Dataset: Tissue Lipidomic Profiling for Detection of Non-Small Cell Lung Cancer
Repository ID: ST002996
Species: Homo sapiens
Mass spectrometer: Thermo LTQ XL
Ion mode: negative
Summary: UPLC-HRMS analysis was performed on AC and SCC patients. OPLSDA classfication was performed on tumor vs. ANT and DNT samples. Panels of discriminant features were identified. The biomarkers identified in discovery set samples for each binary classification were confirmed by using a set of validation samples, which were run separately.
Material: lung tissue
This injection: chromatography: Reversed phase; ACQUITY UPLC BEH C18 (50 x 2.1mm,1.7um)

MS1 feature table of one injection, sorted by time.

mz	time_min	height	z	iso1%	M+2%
695.3393	1.00	5.0e5	1	24	15
255.2320	1.00	3.7e5	1	19	-
388.2519	1.00	2.6e5	1	26	-
491.2823	1.00	2.4e5	-	-	-
623.3183	1.00	1.7e5	-	-	-
581.3089	1.00	1.5e5	-	-	-
577.2750	1.00	1.4e5	-	-	-
299.2583	1.00	1.2e5	-	-	-
593.3081	1.00	1.1e5	-	-	-
698.3886	1.00	9.7e4	-	-	-
144.1015	1.00	9.6e4	-	-	-
301.1655	1.00	9.4e4	-	-	-
752.4000	1.00	8.6e4	-	-	-
766.4137	1.00	8.6e4	-	-	-
620.3186	1.00	8.0e4	-	-	-
930.4623	1.00	7.1e4	-	-	-
552.2927	1.00	6.0e4	-	-	-
694.3335	1.02	4.3e5	-	-	-
616.3192	1.02	3.8e5	1	35	26
425.2569	1.02	3.4e5	-	-	-
158.9771	1.02	2.9e5	-	-	-
694.3931	1.02	2.5e5	-	-	-
283.1094	1.02	1.7e5	-	-	-
736.4034	1.02	1.7e5	-	-	-
906.4615	1.02	1.4e5	-	-	-
816.4215	1.02	1.4e5	-	-	-
607.3240	1.02	1.3e5	-	-	-
164.0087	1.02	1.0e5	-	-	-
720.3727	1.02	9.2e4	-	-	-
494.3590	1.02	8.4e4	-	-	-
646.3351	1.02	7.3e4	-	-	-
698.9101	1.02	5.6e4	-	-	-
441.2823	1.02	4.8e4	-	-	-
281.2476	1.04	3.2e5	-	-	-
718.3925	1.04	2.1e5	-	-	-
470.3476	1.04	1.9e5	-	-	-
692.3765	1.04	1.9e5	-	-	-
888.4500	1.04	1.9e5	-	-	-
351.2532	1.04	1.6e5	-	-	-
634.3343	1.04	1.6e5	-	-	-
